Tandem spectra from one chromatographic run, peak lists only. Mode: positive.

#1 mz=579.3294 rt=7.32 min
m/z (Th)       Rel. Int. [%]
262.995        100
579.330        68
235.001        58
180.988        52
449.193        49
505.258        40
216.991        28
244.983        25
319.056        20
152.994        19
523.268        18
219.004        15
506.257        13
207.005        13
393.129        12
263.997        12
162.979        12
198.998        11

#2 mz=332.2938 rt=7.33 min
m/z (Th)       Rel. Int. [%]
149.060        100
332.297        61
150.063        17
208.168        11
330.277        9
135.114        8
149.134        7
191.177        7
79.052         6
110.059        6
207.129        6
81.068         6
95.080         5
220.869        5
163.154        4
223.185        4
234.244        4
252.893        4

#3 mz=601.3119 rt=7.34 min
m/z (Th)       Rel. Int. [%]
601.312        100
315.097        12
259.033        6
545.247        6
527.239        5
499.240        4
471.176        4
179.067        4
546.250        2
528.244        2
501.259        2
500.245        1
316.095        1
443.179        1
177.029        1
599.398        1
371.122        1
453.165        1

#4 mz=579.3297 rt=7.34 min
m/z (Th)       Rel. Int. [%]
262.994        100
579.331        54
234.999        48
180.989        46
449.194        37
505.255        34
216.989        21
244.983        21
375.122        19
523.265        19
188.994        16
162.980        13
219.003        12
319.056        12
199.002        11
145.004        11
170.984        10
152.996        9

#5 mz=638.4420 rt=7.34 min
m/z (Th)       Rel. Int. [%]
414.301        100
415.305        33
339.269        13
201.164        11
432.306        7
158.079        7
147.114        6
145.101        5
321.258        5
215.182        4
229.196        4
414.238        4
76.038         4
239.176        4
175.108        4
159.114        4
135.113        3
163.111        3

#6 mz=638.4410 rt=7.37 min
m/z (Th)       Rel. Int. [%]
414.301        100
415.302        28
339.266        16
620.430        7
161.132        7
340.269        7
321.259        6
201.162        6
213.164        5
638.443        5
211.148        5
135.115        5
340.242        5
433.317        5
203.144        4
158.081        4
229.159        4
432.317        4

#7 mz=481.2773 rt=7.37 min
m/z (Th)       Rel. Int. [%]
481.279        100
479.257        11
443.347        11
163.072        10
479.322        10
149.060        9
277.195        8
375.292        8
479.372        7
119.084        7
332.812        6
186.995        6
111.078        6
93.071         6
207.101        6
231.135        6
441.340        6
467.294        6

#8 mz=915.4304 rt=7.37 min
m/z (Th)       Rel. Int. [%]
601.311        100
602.312        34
789.988        25
677.976        16
565.966        12
911.634        9
315.099        8
247.932        7
259.030        7
912.626        7
341.932        6
603.310        6
250.908        5
299.926        5
321.921        5
453.950        5
451.944        5
229.924        4

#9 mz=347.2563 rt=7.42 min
m/z (Th)       Rel. Int. [%]
334.202        100
345.299        92
124.117        76
124.074        68
345.170        63
157.064        53
272.243        45
301.283        45

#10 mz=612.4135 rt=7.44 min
m/z (Th)       Rel. Int. [%]
612.415        100
609.440        14
186.125        11
175.128        10
117.090        10
279.232        10
601.452        9
101.069        8
215.139        8
133.096        8
389.171        8
216.144        7
601.923        7
317.178        7
233.135        7
244.163        7
259.030        7
295.194        7

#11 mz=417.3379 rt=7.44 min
m/z (Th)       Rel. Int. [%]
417.338        100
273.222        57
161.134        27
415.276        18
255.211        15
205.204        14
256.217        13
91.895         12
101.067        12
147.107        11
171.124        10
255.023        10
309.937        10
333.197        10
415.334        10
85.100         9
162.128        9
252.963        9

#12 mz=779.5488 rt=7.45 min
m/z (Th)       Rel. Int. [%]
779.550        100
776.497        9
777.469        7
582.424        6
775.512        6
775.444        6
776.460        6
495.339        5
630.484        5
778.036        5
776.622        5
681.526        5
142.061        5
348.127        5
181.121        4
189.127        4
437.183        4
665.471        4

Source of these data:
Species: Homo sapiens
MS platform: maXis
Study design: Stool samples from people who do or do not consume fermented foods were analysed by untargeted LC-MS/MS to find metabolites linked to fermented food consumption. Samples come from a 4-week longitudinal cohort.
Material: feces
Title: Danone fermentation study
Keywords: fecal, fermentation, fermented foods
MassIVE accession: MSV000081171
